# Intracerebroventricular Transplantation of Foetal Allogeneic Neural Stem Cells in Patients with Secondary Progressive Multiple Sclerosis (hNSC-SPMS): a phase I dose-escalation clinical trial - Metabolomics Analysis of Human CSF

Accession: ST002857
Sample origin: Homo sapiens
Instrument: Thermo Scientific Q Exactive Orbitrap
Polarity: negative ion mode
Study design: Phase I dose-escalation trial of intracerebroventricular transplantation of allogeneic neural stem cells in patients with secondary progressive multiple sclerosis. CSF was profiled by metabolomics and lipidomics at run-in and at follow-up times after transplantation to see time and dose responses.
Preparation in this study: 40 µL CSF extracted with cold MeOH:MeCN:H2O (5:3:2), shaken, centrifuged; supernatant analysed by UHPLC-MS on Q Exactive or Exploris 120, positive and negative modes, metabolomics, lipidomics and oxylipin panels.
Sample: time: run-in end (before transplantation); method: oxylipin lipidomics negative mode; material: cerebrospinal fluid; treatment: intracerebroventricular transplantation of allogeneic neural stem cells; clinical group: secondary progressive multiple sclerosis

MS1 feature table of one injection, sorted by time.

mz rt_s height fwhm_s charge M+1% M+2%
114.9327 47 6.5e4 5 - - -
494.6183 47 5.3e4 4 - - -
146.0447 47 5.1e4 6 - - -
582.7351 47 4.9e4 3 - - -
700.6504 47 4.9e4 3 - - -
324.7366 47 4.8e4 4 - - -
646.6861 47 4.1e4 2 - - -
698.4736 47 3.8e4 2 - - -
250.9542 47 3.1e5 4 - - -
176.8357 47 2.8e5 2 - - -
198.0974 47 2.3e5 2 - - -
148.8627 47 2.0e5 5 - - -
196.0961 47 2.0e5 2 - - -
154.8677 47 1.9e5 2 - - -
200.0990 47 1.1e5 3 - - -
320.7425 47 1.1e5 4 - - -
322.7398 47 1.0e5 5 - - -
197.5196 47 1.0e5 3 - - -
168.8313 47 8.7e4 5 - - -
137.8906 47 8.6e4 2 - - -
132.8990 47 8.5e4 3 - - -
318.7456 47 8.1e4 3 - - -
644.6885 47 7.6e4 3 - - -
266.7784 47 7.5e4 4 - - -
614.5297 47 7.5e4 3 - - -
438.6567 47 7.4e4 4 - - -
340.7364 47 7.3e4 4 - - -
586.7297 47 6.6e4 4 - - -
436.6596 47 6.4e4 4 - - -
378.7011 47 6.2e4 4 - - -
226.8160 47 6.0e4 3 - - -
159.8442 47 5.8e4 4 - - -
302.7681 47 5.8e4 4 - - -
118.9256 47 5.7e4 5 - - -
204.8247 47 5.1e4 4 - - -
702.6473 47 4.7e4 3 - - -
457.7780 47 4.4e4 4 - - -
202.8276 47 4.3e4 3 - - -
477.7627 47 4.2e4 4 - - -
158.8457 48 3.1e5 4 - - -
308.0988 48 2.9e5 4 1 16 -
197.5159 48 1.7e5 2 - - -
195.5235 48 1.4e5 2 - - -
237.9150 48 1.4e5 11 - - -
166.8351 48 1.3e5 4 - - -
526.7736 48 1.1e5 4 - - -
466.8180 48 1.0e5 4 - - -
528.7708 48 9.8e4 3 - - -
525.7083 48 9.5e4 3 - - -
175.8388 48 9.3e4 2 - - -
252.9513 48 8.9e4 4 - - -
523.7110 48 8.8e4 3 - - -
524.7768 48 8.7e4 4 - - -
199.5084 48 8.5e4 2 - - -
467.7495 48 7.2e4 3 - - -
170.8466 48 7.0e4 3 - - -
465.7526 48 6.7e4 3 - - -
346.7276 48 6.6e4 3 - - -
470.8118 48 6.3e4 4 - - -
527.7052 48 6.1e4 3 - - -
380.6983 48 6.1e4 4 - - -
108.9006 48 5.3e4 3 - - -
583.6672 48 5.2e4 3 - - -
224.8187 48 5.1e4 3 - - -
308.9058 48 5.0e4 4 - - -
252.9442 48 4.3e4 3 - - -
422.6796 48 4.0e4 2 - - -
370.8585 48 3.9e4 3 - - -
524.5975 48 3.9e4 1 - - -
117.9274 48 1.8e5 6 - - -
408.8594 48 1.4e5 4 - - -
468.8149 48 1.2e5 4 - - -
280.9113 48 1.2e5 5 - - -
274.1045 48 9.1e4 6 - - -
292.8274 48 7.6e4 4 - - -
223.9177 48 5.3e4 11 - - -
340.7118 48 4.7e4 3 - - -
446.8331 48 4.3e4 3 - - -
469.7465 48 4.0e4 3 - - -
336.9111 48 3.7e4 4 - - -
390.8717 48 3.4e4 3 - - -
156.9147 48 3.0e4 3 - - -
351.8613 48 2.7e5 4 - - -
353.8583 48 2.4e5 4 - - -
328.9190 48 2.2e5 4 - - -
395.8251 48 1.2e5 4 - - -
352.8979 48 1.0e5 3 - - -
388.8744 48 1.0e5 3 - - -
355.8553 48 9.8e4 5 - - -
453.7839 48 7.6e4 5 - - -
359.8488 48 7.0e4 10 - - -
290.0883 48 6.0e4 5 - - -
234.8685 48 6.0e4 4 - - -
107.9057 48 5.2e4 5 - - -
350.7863 48 4.0e4 4 - - -
417.8073 48 3.7e4 4 - - -
344.8931 48 3.7e4 2 - - -
147.9372 49 1.9e5 4 - - -
330.9159 49 1.6e5 4 - - -
277.9124 49 1.3e5 5 - - -
350.9009 49 1.2e5 4 - - -
182.9064 49 1.0e5 5 - - -
397.8219 49 9.6e4 5 - - -
386.8776 49 9.2e4 4 - - -
154.9176 49 8.6e4 6 - - -
455.7811 49 8.1e4 5 - - -
191.9275 49 6.3e4 3 - - -
297.9185 49 6.1e4 5 - - -
313.8892 49 5.3e4 4 - - -
412.8533 49 4.5e4 3 - - -
296.0382 49 4.4e4 3 - - -
373.8430 49 4.2e4 3 - - -
330.8011 49 4.2e4 3 - - -
375.8401 49 3.4e4 2 - - -
257.8369 49 3.3e4 2 - - -
181.8382 49 1.4e5 5 - - -
275.9575 49 1.4e5 7 - - -
319.8786 49 8.7e4 5 - - -
207.9227 49 8.6e4 14 - - -
253.8605 49 8.2e4 3 - - -
373.8173 49 7.7e4 5 - - -
140.0108 49 7.2e4 15 - - -
184.9034 49 7.2e4 5 - - -
294.8244 49 7.0e4 3 - - -
149.9343 49 6.3e4 4 - - -
216.8552 49 6.2e4 1 - - -
165.8428 49 6.1e4 3 - - -
218.8524 49 5.8e4 2 - - -
259.8949 49 5.2e4 5 - - -
169.8332 49 4.2e4 4 - - -
224.0315 49 3.9e4 3 - - -
255.8576 49 3.5e4 2 - - -
203.8438 49 3.3e4 3 - - -
156.9244 49 3.2e4 12 - - -
191.8600 49 3.1e4 2 - - -
328.8042 49 3.1e4 3 - - -
171.8307 49 2.8e4 4 - - -
163.8459 49 1.8e5 4 - - -
171.0056 49 1.2e5 17 - - -
337.8667 49 1.0e5 4 - - -
339.8634 49 7.5e4 5 - - -
123.8766 49 6.9e4 7 - - -
293.8769 49 6.0e4 4 - - -
375.8141 49 5.9e4 5 - - -
212.8862 49 5.1e4 3 - - -
361.8456 49 4.7e4 4 - - -
197.9696 49 4.1e4 3 - - -
433.7726 49 3.7e4 3 - - -
409.8199 49 3.3e4 2 - - -
302.3952 49 3.3e4 3 - - -
219.8627 49 3.2e4 4 - - -
187.8908 49 3.0e4 2 - - -
435.0448 49 2.7e4 2 - - -
241.1807 49 2.4e4 3 - - -
315.8588 50 1.3e5 5 - - -
317.8558 50 1.0e5 5 - - -
141.8669 50 7.7e4 4 - - -
161.8748 50 6.6e4 4 - - -
185.8936 50 4.6e4 3 - - -
411.8170 50 2.9e4 3 - - -
126.9023 50 2.6e4 2 - - -
161.8489 50 1.7e5 4 - - -
209.8333 50 1.7e5 4 - - -
159.8777 50 1.1e5 4 - - -
198.8889 50 4.8e4 2 - - -
220.8709 50 4.2e4 2 - - -
286.8617 50 3.8e4 2 - - -
236.8651 50 3.6e4 4 - - -
218.8738 50 3.3e4 3 - - -
129.8661 50 1.4e5 5 - - -
159.8592 50 6.7e4 5 - - -
143.8640 50 4.9e4 5 - - -
142.8748 50 4.4e4 5 - - -
128.8769 50 4.3e4 3 - - -
241.7931 50 3.9e4 4 - - -
221.8248 50 2.9e4 2 - - -
146.9295 50 2.8e4 3 - - -
144.8717 50 2.6e4 3 - - -
104.9525 50 2.6e4 2 - - -
697.9747 50 2.5e4 2 - - -
126.8798 51 5.9e4 3 - - -
187.8730 51 4.9e4 2 - - -
221.8342 51 4.5e4 3 - - -
164.9264 51 3.4e4 2 - - -
189.8701 51 2.9e4 2 - - -
238.9317 51 2.7e4 2 - - -
306.9196 51 2.4e4 2 - - -
296.8905 51 2.4e4 2 - - -
325.8877 51 2.2e4 2 - - -
132.9663 51 9.2e4 7 - - -
215.8682 51 7.4e4 2 - - -
199.8730 51 6.3e4 2 - - -
201.8700 51 4.1e4 2 - - -
170.8700 51 3.5e4 2 - - -
223.8312 51 2.3e4 2 - - -
373.0454 51 2.2e4 2 - - -
298.0465 51 2.2e4 2 - - -
341.9295 52 5.5e4 6 - - -
134.9634 52 3.3e4 2 - - -
217.9517 52 9.7e4 2 - - -
375.0262 52 3.1e5 2 - - -
129.0183 52 2.6e5 3 - - -
409.0107 52 2.3e5 2 - - -
180.0660 52 2.2e5 2 - - -
103.9190 52 2.2e5 40 - - -
173.0087 52 2.0e5 3 - - -
151.0253 52 1.9e5 2 - - -
185.9934 52 1.8e5 2 - - -
365.1358 52 1.8e5 2 - - -
203.0139 52 1.8e5 2 - - -
187.9773 52 1.7e5 2 - - -
218.1033 52 1.7e5 2 - - -
123.9009 52 1.7e5 5 - - -
240.0492 52 1.6e5 2 - - -
187.0218 52 1.6e5 3 - - -
130.0499 52 1.5e5 2 - - -
119.0338 52 1.5e5 8 - - -
134.8639 52 1.5e5 3 - - -
285.0732 52 1.5e5 2 - - -
205.0350 52 1.2e5 2 - - -
243.0623 52 1.2e5 2 - - -
180.9168 52 1.1e5 3 - - -
267.0738 52 1.1e5 2 - - -
313.0524 52 1.1e5 2 - - -
232.9755 52 1.1e5 1 - - -
289.9736 52 1.0e5 2 - - -
160.0608 52 9.8e4 2 - - -
279.0394 52 9.1e4 2 - - -
133.0495 52 9.0e4 2 - - -
435.9586 52 8.5e4 3 - - -
104.9268 52 8.4e4 40 - - -
467.9589 52 7.6e4 2 - - -
144.0657 52 6.7e4 3 - - -
201.9929 52 5.7e4 2 - - -
114.9351 52 5.5e4 60 - - -
347.8854 52 4.8e4 2 - - -
169.8987 52 4.7e4 2 - - -
267.9444 52 4.2e4 5 - - -
363.8810 52 4.0e4 17 - - -
488.8703 52 3.9e4 12 - - -
171.8958 52 3.3e4 2 - - -
390.0007 52 3.3e4 9 - - -
524.8470 52 3.0e4 4 - - -
178.9198 53 3.1e5 3 - - -
413.9040 53 2.7e5 3 - - -
132.8668 53 2.2e5 4 - - -
130.0863 53 2.2e5 2 - - -
242.0672 53 1.5e5 2 - - -
124.8901 53 1.4e5 13 - - -
276.0857 53 1.3e5 2 - - -
245.9834 53 1.3e5 2 - - -
202.0725 53 1.2e5 5 - - -
260.0779 53 1.2e5 2 - - -
139.0503 53 1.2e5 23 - - -
457.9409 53 1.1e5 5 - - -
243.9681 53 1.1e5 2 - - -
222.0302 53 1.1e5 3 - - -
551.1485 53 1.1e5 2 1 52 -
269.9423 53 1.0e5 3 - - -
208.9830 53 9.9e4 3 - - -
303.0838 53 9.7e4 2 - - -
258.9969 53 9.6e4 2 - - -
261.0416 53 9.6e4 2 - - -
257.0758 53 9.5e4 3 - - -
371.0107 53 9.4e4 2 - - -
171.9461 53 9.3e4 3 - - -
252.9800 53 9.3e4 2 - - -
432.9848 53 9.1e4 2 - - -
263.0089 53 8.9e4 2 - - -
466.9691 53 8.6e4 2 - - -
213.0015 53 8.4e4 8 - - -
415.9009 53 8.2e4 3 - - -
145.9663 53 7.8e4 37 - - -
325.0158 53 7.7e4 3 - - -
479.9227 53 7.4e4 5 - - -
282.0599 53 7.2e4 2 - - -
326.9842 53 7.1e4 2 - - -
204.9412 53 7.1e4 3 - - -
325.0656 53 7.0e4 3 - - -
235.9736 53 6.7e4 2 - - -
292.9430 53 6.5e4 3 - - -
230.0129 53 6.3e4 2 - - -
311.9556 53 6.1e4 3 - - -
381.0396 53 6.1e4 2 - - -
136.8622 53 6.0e4 5 - - -
303.0338 53 5.7e4 2 - - -
347.9787 53 5.6e4 3 - - -
117.0180 53 5.6e4 5 - - -
110.0235 53 5.5e4 25 - - -
318.9529 53 5.5e4 2 - - -
169.0611 53 5.5e4 63 - - -
155.9506 53 5.3e4 17 - - -
143.9506 53 5.2e4 10 - - -
473.8595 53 5.1e4 3 - - -
237.0022 53 5.1e4 2 - - -
353.9501 53 4.9e4 3 - - -
269.0260 53 4.9e4 2 - - -
269.0882 53 4.8e4 2 - - -
142.0500 53 4.8e4 20 - - -
247.0437 53 4.6e4 2 - - -
125.8981 53 4.5e4 21 - - -
537.8817 53 4.5e4 3 - - -
129.0295 53 4.2e4 8 - - -
258.9586 53 4.0e4 2 - - -
546.8292 53 3.8e4 3 - - -
225.0180 53 3.8e4 2 - - -
167.0458 53 3.2e4 5 - - -
116.0342 53 3.2e4 13 - - -
217.8950 53 3.1e4 2 - - -
181.9247 53 3.0e4 2 - - -
160.9979 53 2.0e5 3 - - -
272.9579 53 1.3e5 4 - - -
217.8836 53 9.7e4 6 - - -
471.8627 53 8.2e4 3 - - -
198.9243 53 7.5e4 3 - - -
369.9610 53 7.4e4 4 - - -
271.9398 53 7.2e4 3 - - -
316.9559 53 6.6e4 2 - - -
162.9950 53 5.9e4 4 - - -
257.9001 53 5.7e4 10 - - -
271.0705 53 5.1e4 2 - - -
192.9169 53 5.1e4 12 - - -
322.8563 53 4.7e4 2 - - -
320.8593 53 4.5e4 3 - - -
148.9668 53 4.5e4 3 - - -
317.9452 53 4.0e4 3 - - -
206.9384 53 3.9e4 2 - - -
227.9048 53 3.9e4 3 - - -
337.0135 53 3.9e4 2 - - -
262.9006 53 3.8e4 2 - - -
272.9296 53 3.7e4 3 - - -
210.9503 53 3.6e4 9 - - -
250.9756 53 3.6e4 4 - - -
234.8688 53 3.4e4 4 - - -
182.9465 53 3.1e4 3 - - -
307.9165 53 3.0e4 2 - - -
188.0458 53 2.9e4 3 - - -
181.9181 54 1.5e5 4 - - -
229.0689 54 9.1e4 6 - - -
251.8638 54 8.5e4 4 - - -
423.9329 54 7.9e4 8 - - -
177.0220 54 6.9e4 2 - - -
155.0454 54 5.6e4 9 - - -
183.9153 54 4.8e4 6 - - -
120.8983 54 4.2e4 6 - - -
182.9162 54 3.6e4 3 - - -
222.9991 54 3.4e4 4 - - -
121.8964 54 3.2e4 2 - - -
224.9992 54 3.2e4 2 - - -
568.8110 54 2.9e4 4 - - -
177.0401 54 2.7e4 12 - - -
153.0297 54 2.6e4 5 - - -
286.9346 54 2.6e4 5 - - -
162.8416 54 1.4e5 4 - - -
164.8386 54 1.2e5 4 - - -
208.9533 54 1.0e5 8 - - -
510.8521 54 6.8e4 15 - - -
180.9203 54 6.7e4 4 - - -
219.0886 54 4.4e4 23 - - -
282.9584 54 4.3e4 4 - - -
207.0885 54 4.3e4 33 - - -
151.0613 54 4.2e4 12 - - -
292.9871 54 4.0e4 9 - - -
182.0566 54 3.5e4 5 - - -
125.8914 54 3.2e4 8 - - -
209.9199 54 2.8e4 7 - - -
154.9274 54 9.3e4 14 - - -
217.0728 54 3.9e4 5 - - -
118.0579 54 3.3e4 5 - - -
350.9456 54 2.9e4 3 - - -
136.0507 55 2.7e5 9 - - -
166.0615 55 1.0e5 19 - - -
172.9981 55 8.1e4 3 - - -
227.0535 55 6.8e4 3 - - -
128.8704 55 5.5e4 10 - - -
190.0730 55 3.4e4 21 - - -
183.0269 55 3.3e4 2 - - -
112.0504 55 3.3e4 63 - - -
218.8739 55 3.1e4 3 - - -
134.0350 55 2.7e5 21 - - -
134.8937 55 1.3e5 7 - - -
189.0777 55 1.2e5 21 - - -
118.0399 55 1.1e5 21 - - -
140.0456 55 1.0e5 9 - - -
113.0345 55 7.6e4 22 - - -
123.0189 55 6.5e4 8 - - -
193.0727 55 6.1e4 7 - - -
114.0185 55 4.4e4 10 - - -
127.8725 55 4.2e4 8 - - -
130.8675 55 3.7e4 10 - - -
136.8907 55 3.6e4 6 - - -
163.0507 55 3.5e4 5 - - -
203.0569 55 3.2e4 6 - - -
213.0777 55 3.0e4 22 - - -
168.0407 55 2.6e4 3 - - -
130.0400 56 3.1e5 70 - - -
122.0349 56 2.8e5 8 - - -
145.0512 56 1.7e5 7 - - -
157.0513 56 1.3e5 7 - - -
107.0239 56 1.3e5 21 - - -
